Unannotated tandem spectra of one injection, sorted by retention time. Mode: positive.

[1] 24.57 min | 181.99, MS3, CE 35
mass/charge,I
164.9569,100
136.0389,17

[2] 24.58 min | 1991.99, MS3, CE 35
mass/charge,I
1990.2949,100
1937.6379,66
1980.6956,58
1988.8481,57
1977.8674,56
1965.6760,35
1912.9412,34
1966.3364,31
1953.3167,25
1970.1689,22
1975.9158,21
1922.5918,20
1986.6875,20
1958.3936,18
1921.9082,17
1800.6792,17
1933.9751,16
1979.4954,16

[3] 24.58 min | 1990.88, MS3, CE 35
mass/charge,I
1985.7307,100
1963.2944,28
1975.6555,25
1947.7534,21
1987.0442,16
1956.7222,14
1964.4658,12
1943.9563,11
1979.4001,6
1924.9021,6
1969.0977,6
1958.6565,6
1920.7930,5
1836.3687,5
1954.0842,5
1987.9302,4
1871.0400,4
1946.7961,4

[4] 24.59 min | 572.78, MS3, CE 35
mass/charge,I
565.6399,100
540.6791,39
544.8947,37
525.9977,30
526.6970,25
519.1976,24
561.3141,23
456.6100,19
536.7465,10
494.4769,8
482.5361,8
554.0872,7
433.2008,7
226.1460,6
563.7781,5
550.3627,5
566.4568,5
284.7362,4

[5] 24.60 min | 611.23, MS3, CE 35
mass/charge,I
564.5542,100
597.0874,38
560.5402,33
572.9030,24
566.0358,23
555.3322,14
575.6058,12
591.3303,12
514.7719,11
600.3005,11
581.6444,11
590.0784,9
465.8642,8
512.3923,6
526.0239,6
562.2225,5
541.0978,4
545.6205,4

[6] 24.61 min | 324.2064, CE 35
mass/charge,I
268.1969,100
212.0867,4

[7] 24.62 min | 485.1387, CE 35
mass/charge,I
323.0616,100
305.0293,9
146.0777,8
467.1858,8
479.2951,7
418.2832,7
478.5223,6
443.1663,5
398.4644,4
310.7571,3
397.7950,3
449.0937,2
476.0396,2

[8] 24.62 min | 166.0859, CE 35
mass/charge,I
119.9547,100
148.9116,11

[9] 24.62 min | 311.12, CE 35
mass/charge,I
182.0666,100
165.0629,18
294.1640,8
149.0807,4
293.0955,4
136.0377,3
264.8944,3

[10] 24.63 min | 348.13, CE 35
mass/charge,I
303.1684,100
259.1145,54
277.1655,50
330.2020,40
231.1043,19
203.1194,13
302.0969,6
214.1161,6
304.2537,4
331.1438,2

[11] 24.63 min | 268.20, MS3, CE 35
mass/charge,I
212.0346,100
252.1940,7

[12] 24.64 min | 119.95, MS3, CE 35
mass/charge,I
92.9548,100
103.1409,22
91.0420,9
109.2169,7

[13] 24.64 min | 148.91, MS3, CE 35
mass/charge,I
130.9066,100

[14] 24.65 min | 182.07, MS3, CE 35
mass/charge,I
165.0376,100
136.0133,14

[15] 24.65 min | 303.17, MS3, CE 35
mass/charge,I
188.0240,100
214.0759,70
216.1489,22
257.2883,18
232.1736,11
186.0218,8
100.8608,3
259.3409,3

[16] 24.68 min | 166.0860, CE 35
mass/charge,I
120.0024,100
148.9610,10

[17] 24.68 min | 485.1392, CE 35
mass/charge,I
323.0782,100
305.0897,21
467.3672,18
426.5246,16
478.2578,13
146.0347,11
316.7787,9
338.3763,6
439.2868,6
441.3705,6
391.9779,5
368.8005,4
355.2830,4
227.1166,3
466.5089,3

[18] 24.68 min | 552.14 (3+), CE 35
mass/charge,I
334.1095,100
423.1307,96
534.2032,27
513.8304,5
564.6747,3
231.0634,3
1554.9758,3
306.1334,3
462.9442,2
1285.2626,2
391.9416,2
488.9554,2

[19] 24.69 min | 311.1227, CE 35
mass/charge,I
181.9851,100
165.0354,13
294.1559,11
293.0938,4
135.9547,3

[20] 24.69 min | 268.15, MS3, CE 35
mass/charge,I
212.0731,100
252.1702,7

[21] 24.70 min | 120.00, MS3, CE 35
mass/charge,I
92.9826,100
102.9503,72
58.3111,4

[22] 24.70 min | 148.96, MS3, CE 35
mass/charge,I
131.0916,100

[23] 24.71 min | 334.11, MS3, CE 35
mass/charge,I
306.0993,100
316.9561,22
231.0359,5
180.8947,5
317.5802,5
288.6878,4

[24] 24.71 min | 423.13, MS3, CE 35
mass/charge,I
334.0872,100
404.9664,3
231.0998,3

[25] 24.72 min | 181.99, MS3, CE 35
mass/charge,I
165.0198,100
135.9381,15

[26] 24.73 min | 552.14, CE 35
mass/charge,I
334.0716,100
423.1588,76
534.1992,12
231.0662,6
306.0692,6
463.1049,3
317.2632,2

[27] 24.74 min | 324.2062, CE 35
mass/charge,I
268.1383,100
212.1822,2

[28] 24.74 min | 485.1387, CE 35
mass/charge,I
322.9860,100
305.1012,40
317.2622,13
471.4565,13
365.0923,10
467.1335,10
442.0091,8
427.7548,8
479.0034,8
306.0858,6
367.0071,6
466.0368,5
333.1755,4
370.0906,4
345.9998,4
318.2050,4
386.7190,4
146.0034,3

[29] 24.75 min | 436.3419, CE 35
mass/charge,I
390.9487,100
418.0997,13
322.2769,6
307.2223,4
369.7803,4
373.2976,3
419.1860,3
279.1417,2
256.2441,2

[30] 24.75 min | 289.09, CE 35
mass/charge,I
126.9828,100
270.9857,8
224.9547,4
171.1004,2

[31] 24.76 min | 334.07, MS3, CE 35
mass/charge,I
306.0881,100
317.0982,44
231.0876,19

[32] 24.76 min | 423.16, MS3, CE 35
mass/charge,I
334.1541,100
405.2477,6
316.9169,5
305.9458,2

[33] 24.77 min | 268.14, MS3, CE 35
mass/charge,I
212.0672,100
252.1695,6

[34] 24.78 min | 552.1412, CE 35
mass/charge,I
334.0304,100
423.1723,94
534.2106,16
306.0329,12
231.0684,7
317.1735,4
404.9283,3
463.1334,3

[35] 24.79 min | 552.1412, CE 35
mass/charge,I
334.1013,100
423.1263,75
424.0719,60
335.1740,54
306.0554,15
534.2203,12
535.2402,12
527.8955,6
517.0228,4
231.2303,3
463.1467,3
405.4972,2
512.8244,2
348.9125,2
317.1965,2

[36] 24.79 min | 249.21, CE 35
mass/charge,I
172.9747,100
114.8977,36
231.0026,35
174.9228,18
116.9516,16
159.0173,7
206.8849,6
233.8855,5
220.9716,5
193.0187,3
202.8378,2

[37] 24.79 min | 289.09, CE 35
mass/charge,I
126.9145,100
271.1312,9
245.0917,3
270.2199,3
225.1319,2

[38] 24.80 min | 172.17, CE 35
mass/charge,I
130.8724,100
113.1489,19
153.9761,12

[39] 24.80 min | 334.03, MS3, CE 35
mass/charge,I
306.0940,100
317.2248,37
231.0461,30
316.5399,13
181.2621,4
288.9969,2

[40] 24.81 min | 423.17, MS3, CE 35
mass/charge,I
334.1243,100
231.0431,7
405.1722,4

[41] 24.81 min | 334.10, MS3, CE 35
mass/charge,I
306.0714,100
317.1377,28
231.1462,11
180.9253,11
288.8770,3
263.1209,3

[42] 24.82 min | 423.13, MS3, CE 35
mass/charge,I
334.0519,100
317.1896,5

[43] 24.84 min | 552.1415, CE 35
mass/charge,I
423.1033,100
334.0438,96
424.1342,31
334.9913,23
534.2720,14
306.0215,6
535.3249,4
307.1653,4
231.1710,3
317.2123,2

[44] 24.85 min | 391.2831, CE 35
mass/charge,I
260.9364,100
279.9443,93
230.0424,60
374.4133,51
148.9002,48
278.7668,22
229.2556,22
203.0738,22
289.2817,21
261.9077,18
167.9568,12
166.9606,12
345.8179,6
347.7951,5
329.0285,4

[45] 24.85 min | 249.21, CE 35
mass/charge,I
172.8343,100
174.8394,26
231.1424,20
133.0469,8
204.8981,5
233.0960,5
202.8034,4
216.9005,3

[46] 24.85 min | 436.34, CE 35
mass/charge,I
390.9965,100
418.1629,19
303.3501,6
257.2496,5
305.0324,2

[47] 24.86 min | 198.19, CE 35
mass/charge,I
121.0668,100
96.9321,76
68.9098,46
180.2222,44
82.9739,42
107.0483,36
110.9872,34
127.9832,30
138.1006,20
70.9445,19
99.9728,17
66.9421,17
114.0667,17
92.9415,16
109.0486,14
81.0038,13
162.9244,13
123.0432,13

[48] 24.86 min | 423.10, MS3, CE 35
mass/charge,I
334.0175,100
405.2081,6
230.9593,4
306.2289,3
316.8428,3

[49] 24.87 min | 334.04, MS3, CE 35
mass/charge,I
305.9808,100
317.0801,24
231.1928,12
288.4391,5
263.0230,5

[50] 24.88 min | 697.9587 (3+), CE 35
mass/charge,I
789.1086,100
1993.3215,66
1978.4421,48
790.0718,46
1974.9352,39
1961.9901,38
676.5166,28
1948.0157,26
1941.5232,26
686.2615,24
1988.6731,23
1922.8280,20
1997.7748,17
1872.2825,17
1905.6469,16
1940.8136,15
853.2720,14
1767.6237,13

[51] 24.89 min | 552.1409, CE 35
mass/charge,I
334.0303,100
423.0913,90
424.2045,32
335.0992,32
534.2401,10
306.1268,10
535.3162,7
307.0790,5
543.3491,5
231.1915,4
488.8769,2
464.3801,2

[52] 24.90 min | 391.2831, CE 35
mass/charge,I
260.9064,100
280.0438,91
230.0467,60
327.7292,58
149.1286,55
150.0204,50
167.9483,50
352.3141,34
167.1984,20
374.8948,18
279.0608,15
346.9078,14
246.0497,12
144.9239,11
351.1128,10
371.4416,10
203.0526,8
346.1356,6

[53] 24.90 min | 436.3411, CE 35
mass/charge,I
391.0866,100
418.1470,9
307.1670,6
288.9825,6
322.0446,3
279.0375,3
424.9187,3

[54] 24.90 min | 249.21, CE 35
mass/charge,I
173.0309,100
114.8835,27
230.9484,18
175.0565,8
116.8948,4
231.8171,4
207.8709,4
203.1395,3
193.2180,3
122.9743,2
205.2355,2
135.1717,2

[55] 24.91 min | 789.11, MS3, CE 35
mass/charge,I
780.1494,100
771.5035,52
745.5645,45
772.3038,36
736.6204,27
676.5486,24
681.1997,24
672.7302,20
758.6432,19
724.8576,16
614.9329,16
737.3288,15
667.7327,14
731.2438,12
732.3691,11
725.5361,11
707.5995,10
710.4708,10

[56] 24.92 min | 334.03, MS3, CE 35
mass/charge,I
306.0895,100
317.0996,70
231.0258,16
288.8626,5
275.7645,2

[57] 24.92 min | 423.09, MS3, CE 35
mass/charge,I
334.1397,100
306.0664,14
231.1355,6
304.8602,2

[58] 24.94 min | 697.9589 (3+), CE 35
mass/charge,I
789.1684,100
1983.3944,19
1985.6683,16
789.9648,16
1989.1732,14
686.2184,12
1975.9125,9
498.2978,8
1970.3700,8
852.9136,7
677.2158,5
780.5377,5
686.9152,5
853.7409,5
985.2839,5
1998.9210,5
917.4226,5
676.3542,4

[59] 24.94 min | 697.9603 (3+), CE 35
mass/charge,I
789.1453,100
686.3223,16
1987.1012,16
1909.0983,13
676.6655,11
853.0693,10
498.2935,8
1946.0782,7
917.7368,7
1998.6956,7
1992.0023,6
1988.5402,5
1990.9758,4
844.4938,4
1981.9806,4
680.4418,4
780.4804,4
1963.4285,4

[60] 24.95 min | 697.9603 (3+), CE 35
mass/charge,I
789.1723,100
790.0991,28
1975.0048,15
686.6641,14
1931.3353,11
1996.7820,9
676.4036,9
1986.6649,8
1959.6937,7
498.2789,7
1985.8010,6
1990.3961,6
370.1327,6
686.0267,6
853.3204,5
677.0485,5
780.1945,4
1958.8396,4

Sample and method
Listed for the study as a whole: food metagenome, blank sample
MS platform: LTQ-FT (Thermo Fisher Scientific)
Sample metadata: food: Tofu; organism: food metagenome
Project: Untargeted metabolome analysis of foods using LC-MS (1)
